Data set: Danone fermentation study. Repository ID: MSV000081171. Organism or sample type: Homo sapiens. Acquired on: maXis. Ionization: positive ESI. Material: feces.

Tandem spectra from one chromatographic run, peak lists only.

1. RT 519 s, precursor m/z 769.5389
m/z (Th):
226.9520, 749.5202, 749.0173, 748.5040, 621.4203, 745.1859, 766.5217, 313.1971, 498.8942, 744.8342, 765.5524, 749.9879, 750.3763, 563.3842
I:
100, 61, 60, 42, 39, 39, 39, 36, 32, 29, 29, 25, 25, 25

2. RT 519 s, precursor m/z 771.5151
m/z (Th):
771.5166, 769.5402, 748.5135, 226.9502, 362.9250, 769.0471, 748.9989, 186.1236, 749.5231, 746.1867, 719.4830, 389.2642, 563.3782, 90.9783
I:
100, 11, 9, 8, 4, 4, 3, 3, 3, 3, 3, 2, 2, 2

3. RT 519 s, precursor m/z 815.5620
m/z (Th):
815.5649, 813.0801, 813.5862, 226.9502, 786.5450, 505.3267, 787.0751, 621.4038, 128.9607, 487.3195, 215.1587, 117.0916, 467.8011, 727.9704
I:
100, 7, 7, 5, 3, 3, 2, 2, 2, 2, 2, 2, 2, 2

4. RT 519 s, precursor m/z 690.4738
m/z (Th):
690.4705, 688.4990, 226.9549, 216.9180, 420.8903, 687.4363, 207.1386, 158.9636, 669.0613, 111.0806, 687.1330, 686.7878, 688.5728, 401.2699
I:
100, 15, 13, 12, 12, 12, 10, 10, 9, 9, 8, 8, 8, 7

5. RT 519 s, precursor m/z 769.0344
m/z (Th):
748.5173, 226.9507, 769.0413, 362.9270, 765.5177, 749.0162, 429.2861, 430.9090, 744.8472, 115.0724, 745.1887, 371.2384, 719.4968, 745.5059
I:
100, 84, 67, 62, 48, 47, 37, 33, 31, 28, 27, 25, 21, 21

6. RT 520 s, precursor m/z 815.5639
m/z (Th):
815.5637, 813.5889, 813.0800, 226.9518, 786.5436, 727.9767, 787.0282, 99.0790, 244.1671, 302.2043, 158.9618, 360.2556, 813.6563, 812.0898
I:
100, 9, 7, 3, 2, 2, 1, 1, 1, 1, 1, 1, 1, 1

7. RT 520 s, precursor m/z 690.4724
m/z (Th):
690.4755, 226.9438, 115.0793, 688.0075, 352.7997, 661.4490, 556.0031, 688.4802, 216.9134, 90.9813, 235.1581, 557.6462, 564.8654, 682.5632
I:
100, 13, 6, 6, 6, 6, 5, 5, 5, 5, 5, 5, 4, 4

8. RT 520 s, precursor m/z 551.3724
m/z (Th):
551.3719, 244.1623, 356.9323, 216.9036, 369.7927, 186.1307, 337.0998, 216.9254, 284.9106, 371.2435, 506.2989, 296.2670, 321.2060, 345.2231
I:
100, 11, 11, 10, 10, 10, 10, 9, 9, 9, 9, 8, 8, 8

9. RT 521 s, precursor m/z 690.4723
m/z (Th):
690.4739, 226.9553, 688.5125, 184.8909, 158.9654, 216.9223, 687.4666, 346.7898, 157.1218, 81.0305, 252.8656, 345.7589, 352.8944, 573.3643
I:
100, 7, 5, 4, 4, 3, 3, 3, 3, 3, 2, 2, 2, 2

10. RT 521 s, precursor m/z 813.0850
m/z (Th):
813.0859, 117.0907, 505.3487, 804.5715, 233.1756, 737.5033, 563.3829, 226.9474, 87.0446, 811.0986, 447.2929, 158.9637, 244.1610, 429.2889
I:
100, 36, 34, 26, 25, 24, 21, 21, 19, 17, 16, 15, 15, 15

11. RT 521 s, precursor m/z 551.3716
m/z (Th):
551.3735, 298.3520, 90.9768, 282.2802, 371.2315, 273.1893, 549.4677, 311.9260, 548.2897, 117.0978, 505.3445, 80.9469, 87.0442, 284.2842
I:
100, 6, 5, 5, 4, 4, 4, 4, 4, 4, 3, 3, 3, 3

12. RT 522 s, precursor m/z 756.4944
m/z (Th):
756.4948, 754.0124, 87.0443, 754.5165, 337.1024, 733.9882, 229.1424, 734.4955, 733.4937, 754.4551, 117.0921, 200.1215, 226.9504, 258.1638
I:
100, 11, 10, 8, 8, 3, 3, 2, 2, 2, 2, 2, 1, 1

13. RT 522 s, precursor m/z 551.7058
m/z (Th):
551.7065, 186.1291, 549.3438, 337.1024, 546.1091, 90.9765, 530.9843, 505.5931, 247.8309, 298.3479, 549.4109, 244.1619, 244.9254, 505.0900
I:
100, 4, 4, 4, 3, 3, 3, 3, 3, 3, 2, 2, 2, 2

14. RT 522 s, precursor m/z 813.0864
m/z (Th):
813.0796, 117.0910, 273.1871, 186.1264, 215.1442, 331.2120, 447.2936, 621.4354, 737.5083, 389.2511, 679.4554, 157.1227, 503.3283, 727.4897
I:
100, 42, 34, 24, 22, 20, 19, 19, 19, 18, 18, 17, 17, 16

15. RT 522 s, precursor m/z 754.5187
m/z (Th):
337.1042, 733.9972, 87.0441, 754.5248, 733.4934, 338.1076, 226.9501, 313.1954, 184.8882, 751.5197, 619.3901, 704.4738, 90.9779, 750.5311
I:
100, 84, 75, 73, 53, 40, 29, 29, 25, 25, 21, 21, 19, 19

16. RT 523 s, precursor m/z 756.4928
m/z (Th):
756.4951, 754.5151, 754.0197, 87.0441, 733.4959, 337.1018, 733.9839, 734.4818, 203.1287, 117.0902, 81.0328, 226.9472, 200.1223, 338.1047
I:
100, 12, 11, 6, 4, 4, 3, 2, 2, 1, 1, 1, 1, 1

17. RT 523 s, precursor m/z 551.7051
m/z (Th):
551.7067, 505.3315, 273.1921, 186.1225, 447.2887, 158.9621, 271.1502, 473.8439, 184.8779, 440.2001, 81.0311, 519.3192, 527.9746, 537.4895
I:
100, 3, 2, 2, 2, 2, 2, 2, 2, 2, 1, 1, 1, 1

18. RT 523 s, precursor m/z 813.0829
m/z (Th):
813.0839, 117.0909, 563.3743, 621.4242, 447.2972, 175.1304, 805.0716, 737.5046, 505.3363, 233.1720, 389.2531, 622.4240, 252.8735, 273.1622
I:
100, 29, 28, 27, 23, 23, 22, 21, 19, 13, 12, 12, 12, 11

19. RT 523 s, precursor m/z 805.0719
m/z (Th):
244.1668, 186.1233, 226.9523, 175.1336, 117.0900, 389.2551, 737.4937, 215.1430, 679.4601, 302.2103, 273.1878, 563.3738, 801.5566, 505.3315
I:
100, 88, 73, 72, 67, 57, 53, 50, 48, 48, 47, 46, 33, 32

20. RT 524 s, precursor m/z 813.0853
m/z (Th):
813.0862, 505.3328, 563.3788, 117.0920, 621.4193, 679.4628, 737.5129, 175.1308, 447.2992, 389.2496, 804.5848, 81.0308, 331.2238, 680.4721
I:
100, 28, 27, 26, 26, 22, 19, 19, 18, 16, 16, 15, 14, 14

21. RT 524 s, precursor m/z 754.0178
m/z (Th):
754.0176, 87.0460, 733.4937, 337.1086, 733.9934, 751.5380, 750.5027, 704.9617, 287.1836, 226.9515, 229.1452, 733.2748, 710.4818, 242.8475
I:
100, 68, 46, 44, 35, 24, 16, 14, 12, 12, 11, 10, 10, 10

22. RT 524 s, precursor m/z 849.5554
m/z (Th):
815.5622, 816.0598, 816.5651, 817.0634, 226.9517, 817.5618, 815.4505, 815.0496, 184.8871, 846.0515, 815.6771, 814.5516, 101.0703, 362.9218
I:
100, 88, 48, 23, 10, 9, 7, 6, 6, 5, 4, 4, 4, 4

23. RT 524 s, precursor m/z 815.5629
m/z (Th):
815.5626, 813.0880, 813.5850, 563.3784, 679.4639, 505.3354, 621.4216, 117.0900, 175.1335, 273.1834, 737.5114, 804.5759
I:
100, 5, 4, 1, 1, 1, 1, 1, 1, 1, 1, 1

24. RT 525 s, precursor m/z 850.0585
m/z (Th):
815.5633, 816.0635, 816.5651, 817.0672, 817.5694, 814.5550, 815.0652, 815.9520, 226.9452
I:
100, 78, 36, 21, 8, 4, 4, 3, 3

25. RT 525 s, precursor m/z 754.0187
m/z (Th):
754.0189, 337.1038, 733.4918, 87.0444, 733.9858, 734.5051, 226.9482, 710.4976, 751.5129, 338.1108, 685.1386, 200.9516, 420.8759, 417.2674
I:
100, 99, 66, 57, 36, 33, 30, 22, 21, 16, 15, 14, 14, 14

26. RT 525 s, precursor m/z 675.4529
m/z (Th):
675.4483, 365.1348, 337.1053, 673.4753, 200.9558, 99.0813, 672.9800, 505.0586, 673.4377, 115.0768, 366.1297, 159.1170, 279.1575, 631.3998
I:
100, 35, 30, 10, 9, 8, 8, 7, 7, 6, 6, 6, 6, 6

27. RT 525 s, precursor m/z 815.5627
m/z (Th):
815.5627, 813.0851, 813.5873, 244.1645, 805.0841, 563.3820, 505.3369, 737.5069, 621.4214, 679.4687, 99.0802, 273.1869, 447.2980, 812.5784
I:
100, 5, 5, 1, 1, 1, 1, 1, 1, 1, 1, 1, 1, 1

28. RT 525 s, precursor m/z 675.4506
m/z (Th):
675.4521, 365.1350, 672.9695, 226.9518, 337.1025, 99.0794, 200.9511, 157.1187, 90.9759, 673.4426, 652.4606, 673.4874, 366.1360, 346.7881
I:
100, 27, 15, 10, 9, 8, 7, 5, 5, 5, 5, 5, 4, 4

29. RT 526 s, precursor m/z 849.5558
m/z (Th):
815.5646, 816.0657, 816.5703, 817.0756, 815.0568, 814.5577, 815.9562, 849.5579, 786.5317, 817.5582
I:
100, 75, 30, 10, 4, 4, 4, 4, 4, 3

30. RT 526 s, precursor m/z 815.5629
m/z (Th):
815.5626, 813.5899, 813.0858, 447.2931, 505.3348, 679.4717, 621.4152, 389.2514, 244.1646, 563.3732, 737.5004, 226.9517
I:
100, 4, 3, 1, 1, 1, 1, 1, 1, 1, 1, 1

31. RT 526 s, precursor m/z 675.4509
m/z (Th):
675.4516, 365.1340, 337.1020, 672.9694, 673.4691, 672.4590, 652.9524, 336.9384, 673.5262, 652.4445, 490.7977, 357.0204, 326.9669, 656.5078
I:
100, 16, 15, 15, 7, 4, 4, 4, 3, 3, 3, 3, 2, 2

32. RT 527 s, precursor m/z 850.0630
m/z (Th):
815.5641, 816.0601, 816.5696, 817.0718, 226.9512, 814.5476, 815.4615, 184.8899, 817.5690, 815.9207, 850.0657, 807.0413
I:
100, 70, 30, 15, 6, 5, 4, 4, 3, 3, 3, 3

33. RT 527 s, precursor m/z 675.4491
m/z (Th):
675.4493, 365.1363, 337.1014, 672.9729, 673.4694, 537.4963, 184.8914, 653.9530, 200.9539, 264.9259, 652.4417, 336.9227, 647.9752, 158.9605
I:
100, 13, 11, 10, 9, 4, 4, 3, 3, 3, 3, 3, 3, 3

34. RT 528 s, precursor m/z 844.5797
m/z (Th):
844.5823, 815.5646, 816.0616, 226.9492, 365.1393, 840.9051, 814.5450, 841.5811, 816.5720, 822.5721, 841.2408, 815.1158, 255.1481, 841.0026
I:
100, 98, 62, 30, 23, 21, 20, 20, 18, 16, 13, 12, 12, 11

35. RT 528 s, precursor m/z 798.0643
m/z (Th):
777.5292, 794.5339, 794.0344, 795.5486, 226.9513, 320.8661, 795.0471, 794.4858, 430.9167, 563.3848, 778.0370, 252.8790, 798.0647, 137.1057
I:
100, 77, 71, 69, 65, 55, 53, 42, 41, 37, 36, 35, 35, 33

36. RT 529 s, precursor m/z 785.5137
m/z (Th):
785.5198, 783.0309, 783.5303, 756.4983, 763.5109, 226.9506, 762.5128, 216.9297, 733.4861, 763.0092, 87.0427, 365.1283, 704.9651, 311.1816
I:
100, 16, 15, 11, 10, 9, 8, 7, 6, 6, 6, 5, 5, 5

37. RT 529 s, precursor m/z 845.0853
m/z (Th):
845.0860, 815.5698, 816.0718, 842.6086, 365.1366, 843.5668, 226.9516, 841.5984, 843.1210, 816.5709, 366.1398, 841.2419, 841.9155, 842.2424
I:
100, 36, 23, 14, 11, 9, 8, 8, 8, 6, 5, 5, 5, 5

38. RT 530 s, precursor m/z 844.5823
m/z (Th):
844.5839, 815.5656, 841.5837, 842.5903, 365.1340, 816.0624, 842.2643, 226.9493, 841.2388, 816.5714, 841.9127, 184.8913, 815.9447, 842.1116
I:
100, 18, 10, 8, 8, 8, 7, 7, 6, 5, 5, 4, 4, 3

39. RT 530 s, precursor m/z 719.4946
m/z (Th):
719.4933, 252.8750, 184.8875, 362.9210, 717.5098, 157.1213, 379.9090, 716.1119, 347.7863, 320.8867, 226.9574, 549.0306, 206.1409, 698.4631
I:
100, 12, 11, 8, 8, 7, 6, 6, 6, 5, 5, 5, 5, 5

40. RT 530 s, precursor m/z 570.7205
m/z (Th):
570.7167, 184.8920, 177.1144, 569.0311, 129.9908, 567.8857, 244.1742, 248.1615, 517.1972, 506.7671, 227.9536, 199.1267, 228.8250, 286.8241
I:
100, 9, 7, 7, 7, 7, 6, 6, 6, 6, 5, 5, 5, 5

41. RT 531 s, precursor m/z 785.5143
m/z (Th):
785.5162, 783.5363, 783.0367, 87.0442, 762.5104, 763.0132, 763.5117, 200.1175, 733.4909, 596.8812, 81.0314, 365.1323, 764.5154, 362.9295
I:
100, 10, 10, 5, 4, 4, 3, 2, 2, 1, 1, 1, 1, 1

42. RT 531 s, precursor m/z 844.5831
m/z (Th):
844.5847, 842.6051, 842.0854, 815.5591, 841.2401, 840.8825, 841.5545, 226.9501, 841.8954, 365.1255, 842.2184, 816.0674, 807.5175, 822.9176
I:
100, 6, 5, 4, 4, 3, 2, 2, 2, 2, 2, 2, 1, 1

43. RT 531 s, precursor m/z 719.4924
m/z (Th):
719.4938, 99.0805, 233.1754, 698.4680, 226.9514, 158.9636, 216.9214, 668.6063, 717.5070, 243.9380, 447.9063, 667.7830, 81.0289, 626.9292
I:
100, 5, 5, 5, 4, 4, 3, 3, 3, 3, 3, 3, 3, 3

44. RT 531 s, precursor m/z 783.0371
m/z (Th):
783.0395, 762.5206, 763.5195, 763.0096, 779.5394, 226.9532, 87.0465, 158.9629, 341.1947, 320.8665, 255.1609, 81.0294, 779.0411, 216.9237
I:
100, 85, 43, 35, 27, 22, 21, 18, 18, 17, 17, 17, 16, 14

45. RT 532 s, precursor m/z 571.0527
m/z (Th):
571.0570, 226.9608, 247.8253, 551.3992, 548.8724, 438.2994, 231.9831, 175.1433, 270.2750, 552.0301, 197.0844, 569.5126, 90.9765, 193.9498
I:
100, 3, 3, 3, 3, 2, 2, 2, 2, 2, 2, 2, 2, 2

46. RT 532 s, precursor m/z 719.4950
m/z (Th):
719.4955, 101.0962, 717.5021, 226.9562, 717.0149, 717.4490, 158.9645, 500.6618, 709.8282, 217.0864, 298.9829, 698.4521, 216.9261, 295.1691
I:
100, 5, 4, 4, 3, 3, 2, 2, 2, 2, 2, 2, 2, 2

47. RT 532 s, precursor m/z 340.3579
m/z (Th):
340.3599, 338.1106, 338.3397, 338.0467, 338.3067, 337.8691, 263.1699, 105.0336, 321.3036, 90.9746, 164.0773, 186.1786, 333.0956, 107.0874
I:
100, 43, 10, 10, 10, 8, 8, 7, 7, 6, 6, 5, 5, 5

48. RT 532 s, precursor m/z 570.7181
m/z (Th):
570.7195, 226.9525, 186.1228, 337.1041, 215.1439, 99.0788, 336.9244, 247.8347, 200.9530, 568.5652, 458.7832, 229.1515, 90.9782, 158.9599
I:
100, 3, 3, 3, 2, 2, 2, 2, 2, 1, 1, 1, 1, 1

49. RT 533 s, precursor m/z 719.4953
m/z (Th):
719.4975, 226.9502, 717.0143, 717.5244, 717.4626, 716.7629, 648.5204, 378.8255, 175.1296, 447.8999, 559.8835, 646.2280, 320.8626, 392.9438
I:
100, 9, 7, 4, 3, 3, 3, 3, 2, 2, 2, 2, 2, 2

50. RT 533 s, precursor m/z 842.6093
m/z (Th):
842.6071, 226.9484, 840.9031, 117.0933, 563.3817, 447.2904, 679.4513, 621.4178, 158.9656, 506.3462, 362.9228, 387.2433, 389.2502, 757.4955
I:
100, 62, 54, 51, 38, 29, 23, 21, 20, 18, 17, 17, 16, 16

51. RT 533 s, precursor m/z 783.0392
m/z (Th):
783.0406, 762.5192, 87.0438, 763.0195, 733.5038, 779.5166, 226.9469, 763.5248, 780.5228, 287.1859, 739.5119, 763.8419, 320.8609, 355.2473
I:
100, 59, 47, 39, 29, 25, 22, 19, 18, 17, 16, 16, 15, 12

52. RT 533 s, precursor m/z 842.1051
m/z (Th):
842.1083, 226.9523, 117.0893, 273.1827, 737.5016, 389.2562, 621.4227, 447.2998, 430.9086, 175.1367, 503.3249, 302.2104, 563.3690, 679.4628
I:
100, 27, 16, 15, 13, 11, 11, 10, 9, 9, 9, 9, 9, 9

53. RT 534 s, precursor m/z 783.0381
m/z (Th):
762.5040, 763.0182, 783.0457, 87.0448, 763.5129, 780.5666, 779.4989, 733.4902, 229.1419, 733.9888, 764.0176, 203.1360, 763.8432, 764.1813
I:
100, 99, 81, 63, 41, 34, 25, 23, 22, 21, 18, 18, 17, 16

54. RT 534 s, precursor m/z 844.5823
m/z (Th):
844.5832, 842.6076, 842.1066, 563.3790, 841.9083, 505.3383, 233.1756, 841.5836, 679.4582, 175.1342, 117.0918, 621.4228, 447.2911, 841.0998
I:
100, 6, 5, 1, 1, 1, 1, 1, 1, 1, 1, 1, 1, 1

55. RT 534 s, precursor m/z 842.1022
m/z (Th):
842.1069, 679.4615, 117.0922, 447.2880, 505.3314, 175.1319, 226.9542, 621.4127, 302.2052, 99.0792, 563.3789, 233.1735, 737.4992, 389.2580
I:
100, 24, 23, 22, 21, 17, 16, 16, 15, 15, 15, 14, 13, 13

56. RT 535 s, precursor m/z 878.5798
m/z (Th):
844.5825, 845.0854, 845.5826, 846.0891, 226.9506, 844.0818, 844.3705, 844.9924, 846.6046, 844.7267, 876.5860, 843.5645, 856.0770
I:
100, 82, 56, 21, 10, 6, 6, 5, 5, 4, 4, 4, 3

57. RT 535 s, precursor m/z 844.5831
m/z (Th):
844.5832, 842.6082, 842.1052, 679.4585, 563.3771, 841.5842, 447.2967, 117.0902, 389.2523, 505.3382, 273.1851, 186.1220
I:
100, 6, 6, 1, 1, 1, 1, 1, 1, 1, 1, 1

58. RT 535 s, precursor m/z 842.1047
m/z (Th):
842.1101, 447.2949, 737.4997, 505.3403, 679.4624, 621.4202, 389.2590, 99.0801, 563.3715, 795.5442, 226.9513, 738.5002, 362.9265, 273.1866
I:
100, 46, 30, 27, 26, 24, 21, 21, 19, 19, 19, 19, 18, 17

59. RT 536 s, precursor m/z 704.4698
m/z (Th):
704.4707, 226.9513, 701.9864, 365.1338, 430.9050, 702.5045, 184.8898, 669.4286, 362.9197, 157.1171, 701.4304, 584.0903, 566.8758, 681.9849
I:
100, 19, 6, 5, 5, 4, 4, 4, 4, 3, 3, 3, 3, 3

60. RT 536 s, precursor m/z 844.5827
m/z (Th):
844.5835, 842.6082, 842.1058, 679.4594, 563.3769, 841.5829, 447.2896, 505.3333, 621.4197, 737.5009, 795.5432, 273.1923
I:
100, 4, 4, 1, 1, 1, 1, 1, 1, 1, 1, 1
